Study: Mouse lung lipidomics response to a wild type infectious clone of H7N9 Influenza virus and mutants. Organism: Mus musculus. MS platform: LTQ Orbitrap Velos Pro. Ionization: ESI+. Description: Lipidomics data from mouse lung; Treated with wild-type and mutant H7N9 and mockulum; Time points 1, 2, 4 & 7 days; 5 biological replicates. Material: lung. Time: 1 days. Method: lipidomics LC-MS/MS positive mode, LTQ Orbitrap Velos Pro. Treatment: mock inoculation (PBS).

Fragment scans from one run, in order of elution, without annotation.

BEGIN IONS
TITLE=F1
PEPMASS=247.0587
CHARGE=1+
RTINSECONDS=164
119.042 4
182.992 4
201.136 5
203.003 100
203.967 12
229.070 18
END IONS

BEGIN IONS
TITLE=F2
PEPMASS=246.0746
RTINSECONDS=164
158.022 6
186.053 14
200.107 3
201.017 8
203.032 100
246.075 60
END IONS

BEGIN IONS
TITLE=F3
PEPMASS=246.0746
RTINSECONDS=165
139.148 5
151.988 7
157.107 5
172.104 8
186.157 11
201.041 8
203.022 100
214.206 11
228.252 44
229.163 26
END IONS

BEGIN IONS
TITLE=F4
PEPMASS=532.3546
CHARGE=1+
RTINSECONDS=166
319.109 4
375.172 100
431.234 80
487.297 27
532.355 5
END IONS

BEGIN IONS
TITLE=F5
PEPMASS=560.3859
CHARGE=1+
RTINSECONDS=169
403.292 24
435.394 8
461.366 8
479.354 26
487.456 13
497.327 70
515.280 100
528.321 8
542.365 38
543.512 21
END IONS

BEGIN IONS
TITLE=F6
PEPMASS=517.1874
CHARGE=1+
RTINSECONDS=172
195.036 11
313.121 24
369.182 20
390.677 7
405.050 6
416.205 16
454.524 6
457.143 6
461.112 100
482.510 6
END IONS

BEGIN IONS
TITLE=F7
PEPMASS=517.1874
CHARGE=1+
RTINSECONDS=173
363.287 11
392.339 44
454.247 25
457.209 34
461.085 100
462.102 14
471.388 32
472.243 77
499.128 71
500.158 23
END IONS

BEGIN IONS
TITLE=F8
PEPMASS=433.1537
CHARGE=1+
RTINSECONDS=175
215.078 10
223.010 8
244.907 12
271.142 3
279.039 31
320.962 39
322.918 4
335.123 20
377.080 100
415.241 5
END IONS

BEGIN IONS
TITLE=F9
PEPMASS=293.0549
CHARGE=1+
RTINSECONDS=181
197.066 42
215.067 100
243.005 15
261.001 95
275.041 64
END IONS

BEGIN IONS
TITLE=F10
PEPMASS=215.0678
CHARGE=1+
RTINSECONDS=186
83.088 19
97.030 10
101.026 23
119.044 100
165.002 12
182.990 4
184.969 4
197.021 6
END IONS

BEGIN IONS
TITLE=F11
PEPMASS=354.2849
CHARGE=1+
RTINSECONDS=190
103.069 100
175.034 74
336.296 10
337.207 32
END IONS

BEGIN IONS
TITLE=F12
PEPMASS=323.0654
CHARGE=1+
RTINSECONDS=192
197.071 24
227.052 28
245.077 100
245.885 3
273.033 16
291.072 72
305.096 42
306.059 4
END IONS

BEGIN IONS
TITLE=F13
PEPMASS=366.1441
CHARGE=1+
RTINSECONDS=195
256.137 4
292.925 8
321.021 100
324.121 3
330.283 4
334.083 18
348.266 28
349.175 19
END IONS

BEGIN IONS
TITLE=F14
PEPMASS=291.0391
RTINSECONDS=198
151.021 19
159.085 8
193.175 5
213.024 58
231.168 13
233.125 5
248.233 5
258.990 100
261.105 7
273.310 36
END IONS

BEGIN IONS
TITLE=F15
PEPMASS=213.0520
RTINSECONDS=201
85.082 7
112.988 9
131.037 8
152.993 17
167.194 10
171.064 6
177.173 25
181.173 7
195.051 100
196.018 10
END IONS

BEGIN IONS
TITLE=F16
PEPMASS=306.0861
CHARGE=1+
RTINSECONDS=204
175.054 4
221.148 4
224.029 5
240.880 3
261.094 100
274.217 4
288.158 13
289.105 9
END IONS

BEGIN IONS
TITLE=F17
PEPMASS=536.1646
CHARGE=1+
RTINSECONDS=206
149.045 59
167.055 13
221.084 13
223.064 12
281.051 80
299.062 100
341.018 10
344.976 22
359.028 14
415.036 47
END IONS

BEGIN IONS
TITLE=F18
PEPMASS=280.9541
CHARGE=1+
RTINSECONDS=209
98.975 11
102.968 7
104.992 100
197.989 3
240.000 5
265.018 4
END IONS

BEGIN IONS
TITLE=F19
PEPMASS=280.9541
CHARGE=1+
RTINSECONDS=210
104.937 47
205.070 18
221.005 11
223.074 13
235.237 14
237.026 17
238.934 27
239.911 26
245.269 30
263.187 100
END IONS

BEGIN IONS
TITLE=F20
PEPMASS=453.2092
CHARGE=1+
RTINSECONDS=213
187.236 26
274.953 82
277.072 100
277.961 22
392.911 88
393.865 69
411.844 28
435.337 24
444.302 32
453.204 85
END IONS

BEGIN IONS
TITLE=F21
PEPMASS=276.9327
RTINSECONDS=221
98.975 100
116.986 9
183.117 5
205.028 6
206.030 4
233.059 11
234.922 13
235.169 14
235.895 6
276.933 50
END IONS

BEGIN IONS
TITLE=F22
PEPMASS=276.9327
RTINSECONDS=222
191.036 43
203.099 94
206.012 29
217.160 30
233.027 80
235.147 35
235.964 53
245.049 29
259.105 100
259.998 28
END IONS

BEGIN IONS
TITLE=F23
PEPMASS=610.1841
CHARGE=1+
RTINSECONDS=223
149.045 17
221.084 30
239.095 12
281.051 16
285.010 30
299.062 19
355.070 100
400.984 11
415.037 9
418.995 6
END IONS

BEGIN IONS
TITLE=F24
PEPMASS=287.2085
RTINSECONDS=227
177.011 100
187.070 6
227.214 6
228.107 6
231.173 6
241.890 9
245.163 6
255.142 93
269.173 33
270.283 13
END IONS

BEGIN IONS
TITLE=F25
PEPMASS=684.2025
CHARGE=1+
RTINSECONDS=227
149.045 32
221.085 35
225.043 31
239.095 17
285.009 21
299.063 17
341.018 68
355.070 67
359.029 100
429.089 42
END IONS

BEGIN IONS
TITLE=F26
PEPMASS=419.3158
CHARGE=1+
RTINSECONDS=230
127.013 52
261.247 8
275.077 100
293.142 43
320.192 7
374.280 9
374.945 11
387.215 11
401.126 17
402.223 12
END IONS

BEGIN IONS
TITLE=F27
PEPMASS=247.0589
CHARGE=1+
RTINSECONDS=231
95.019 3
149.106 8
163.209 3
187.160 10
188.203 11
189.078 5
203.045 100
204.088 13
229.109 24
230.196 15
END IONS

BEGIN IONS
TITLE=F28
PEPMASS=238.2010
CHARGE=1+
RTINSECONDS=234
116.968 68
117.971 22
167.154 78
181.134 20
196.039 38
196.986 27
206.081 27
220.132 30
221.127 100
221.165 58
END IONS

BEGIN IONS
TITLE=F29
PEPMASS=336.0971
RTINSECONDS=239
195.042 6
204.124 12
213.052 65
259.013 68
291.039 100
END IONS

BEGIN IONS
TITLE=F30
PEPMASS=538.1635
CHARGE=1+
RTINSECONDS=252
149.045 84
151.042 20
281.051 69
282.051 31
283.049 67
299.062 84
300.063 37
301.059 100
346.975 36
417.035 81
END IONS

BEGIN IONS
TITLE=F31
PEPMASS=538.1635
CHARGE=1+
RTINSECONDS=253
281.012 8
282.071 5
283.023 13
505.108 39
520.013 4
521.145 100
END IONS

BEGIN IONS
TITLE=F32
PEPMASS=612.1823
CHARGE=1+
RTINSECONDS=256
267.092 3
281.001 7
283.011 6
355.039 56
356.003 40
357.006 100
373.059 4
549.347 5
579.168 13
594.973 11
END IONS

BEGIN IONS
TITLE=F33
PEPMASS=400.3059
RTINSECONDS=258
255.094 31
256.217 63
274.166 16
301.140 23
319.262 27
327.263 19
337.125 100
355.250 66
382.412 27
383.289 47
END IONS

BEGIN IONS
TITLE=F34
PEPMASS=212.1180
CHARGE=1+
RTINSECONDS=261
94.081 19
115.133 10
127.126 6
150.040 8
166.209 17
167.981 10
170.111 15
180.096 30
194.181 100
195.035 33
END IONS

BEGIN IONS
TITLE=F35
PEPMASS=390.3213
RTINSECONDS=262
116.071 22
117.074 9
143.937 7
189.812 7
200.146 12
244.139 11
266.188 7
288.192 31
289.195 100
332.328 7
END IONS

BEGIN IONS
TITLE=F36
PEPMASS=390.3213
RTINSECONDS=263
155.128 26
227.103 100
277.139 7
288.166 13
289.233 28
295.199 12
309.204 7
327.234 21
345.121 38
372.279 31
END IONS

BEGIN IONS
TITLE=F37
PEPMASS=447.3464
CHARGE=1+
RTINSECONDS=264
99.120 18
141.059 88
288.306 16
289.144 100
307.219 32
366.317 6
402.328 5
429.219 8
430.182 4
431.128 57
END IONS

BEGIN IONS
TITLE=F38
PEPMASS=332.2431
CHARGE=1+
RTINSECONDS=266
85.107 32
145.026 47
146.049 16
255.078 28
256.170 42
273.204 64
274.199 100
288.168 24
315.283 96
316.210 23
END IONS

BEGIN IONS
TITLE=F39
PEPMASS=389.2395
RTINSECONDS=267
185.152 5
199.125 22
243.184 12
274.122 6
279.089 6
288.163 100
326.182 6
344.195 11
357.209 6
371.191 16
END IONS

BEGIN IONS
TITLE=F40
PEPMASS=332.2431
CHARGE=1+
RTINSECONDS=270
85.019 48
144.965 53
153.063 26
171.150 21
255.094 66
269.216 20
273.136 100
287.127 46
290.266 21
315.240 12
END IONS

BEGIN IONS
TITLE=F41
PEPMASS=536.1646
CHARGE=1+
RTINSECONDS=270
149.045 56
167.055 11
221.084 12
223.063 10
281.051 81
299.062 100
341.018 11
344.976 22
359.028 15
415.037 45
END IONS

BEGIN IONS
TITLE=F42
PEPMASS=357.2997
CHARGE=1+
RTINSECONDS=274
113.109 13
115.034 39
133.082 32
217.006 7
227.204 19
245.132 100
312.199 21
315.811 27
316.895 6
339.245 21
END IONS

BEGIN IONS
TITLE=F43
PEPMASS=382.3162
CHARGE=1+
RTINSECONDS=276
103.025 68
175.126 26
319.269 21
337.138 100
337.863 8
339.985 7
346.284 11
350.193 13
364.249 44
365.170 18
END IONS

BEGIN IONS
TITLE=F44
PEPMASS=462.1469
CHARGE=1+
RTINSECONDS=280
357.331 4
399.315 13
417.331 10
444.355 12
445.119 100
END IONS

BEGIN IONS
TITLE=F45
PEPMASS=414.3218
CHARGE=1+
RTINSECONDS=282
155.120 27
219.068 26
251.159 20
301.139 42
319.238 19
333.215 34
351.260 74
369.260 32
396.302 100
397.258 27
END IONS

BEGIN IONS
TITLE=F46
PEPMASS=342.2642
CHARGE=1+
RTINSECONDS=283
201.156 8
261.157 7
269.139 71
279.177 22
296.207 13
297.184 100
299.053 6
310.175 9
324.172 75
325.181 65
END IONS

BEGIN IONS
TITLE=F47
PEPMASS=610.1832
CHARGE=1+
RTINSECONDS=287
149.045 16
221.084 28
239.094 12
281.051 16
285.009 28
299.061 17
355.069 100
400.984 11
415.035 8
418.994 6
END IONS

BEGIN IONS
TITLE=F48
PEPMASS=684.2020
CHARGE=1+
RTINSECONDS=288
149.045 34
221.084 38
225.043 30
239.096 15
285.009 22
299.062 16
341.018 70
355.069 69
359.028 100
429.088 37
END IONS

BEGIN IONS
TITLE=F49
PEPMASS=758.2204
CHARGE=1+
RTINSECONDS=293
149.045 68
184.073 23
221.084 46
225.043 29
281.051 65
299.062 100
341.018 48
355.069 46
359.029 68
415.035 45
END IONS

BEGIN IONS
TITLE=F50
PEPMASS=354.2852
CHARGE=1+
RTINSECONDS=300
103.074 100
175.018 80
309.154 19
319.214 4
336.295 16
337.207 50
END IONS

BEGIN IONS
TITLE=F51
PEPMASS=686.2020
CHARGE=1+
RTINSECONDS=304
342.981 11
355.069 15
356.283 11
357.058 22
371.126 12
429.143 59
430.098 49
431.092 100
446.342 8
623.458 7
END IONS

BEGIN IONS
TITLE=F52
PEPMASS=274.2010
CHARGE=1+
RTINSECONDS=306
116.969 4
173.127 6
196.113 7
201.016 12
201.046 9
203.032 100
214.084 10
219.056 4
231.065 7
256.264 4
END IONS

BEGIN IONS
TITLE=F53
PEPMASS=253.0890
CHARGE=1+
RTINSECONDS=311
153.043 5
175.037 8
177.111 7
189.104 8
193.146 6
195.147 12
207.085 12
211.089 10
217.275 12
235.156 100
END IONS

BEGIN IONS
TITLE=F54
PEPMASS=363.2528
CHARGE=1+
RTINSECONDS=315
99.100 42
113.062 5
148.964 21
223.199 4
247.052 100
265.101 25
300.131 5
327.101 4
345.225 36
346.298 8
END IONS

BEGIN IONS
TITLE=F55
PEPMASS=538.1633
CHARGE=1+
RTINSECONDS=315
149.045 83
151.042 21
281.051 66
282.051 32
283.048 71
299.062 80
300.062 44
301.059 100
346.973 31
417.035 86
END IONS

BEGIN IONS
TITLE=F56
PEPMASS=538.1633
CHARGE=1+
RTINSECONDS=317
281.000 8
282.117 6
283.026 13
505.117 34
521.125 100
END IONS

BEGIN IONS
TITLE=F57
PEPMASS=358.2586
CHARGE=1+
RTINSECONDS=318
137.122 18
155.079 35
156.182 36
296.220 28
299.324 19
300.285 61
314.178 100
317.357 21
341.252 63
342.229 19
END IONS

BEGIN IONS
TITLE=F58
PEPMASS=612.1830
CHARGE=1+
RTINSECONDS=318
149.045 24
221.084 32
239.094 14
285.009 24
287.007 17
299.062 19
355.069 63
356.071 41
357.067 100
402.982 15
END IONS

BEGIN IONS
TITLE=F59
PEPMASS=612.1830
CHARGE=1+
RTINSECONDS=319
221.101 6
281.027 4
355.052 55
356.048 25
357.085 100
371.108 4
373.101 4
567.201 3
579.216 12
594.960 9
END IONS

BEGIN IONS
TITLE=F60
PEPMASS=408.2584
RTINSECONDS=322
97.070 11
113.147 8
115.072 9
123.095 10
155.018 7
278.202 12
345.305 31
363.200 100
390.335 58
391.250 39
END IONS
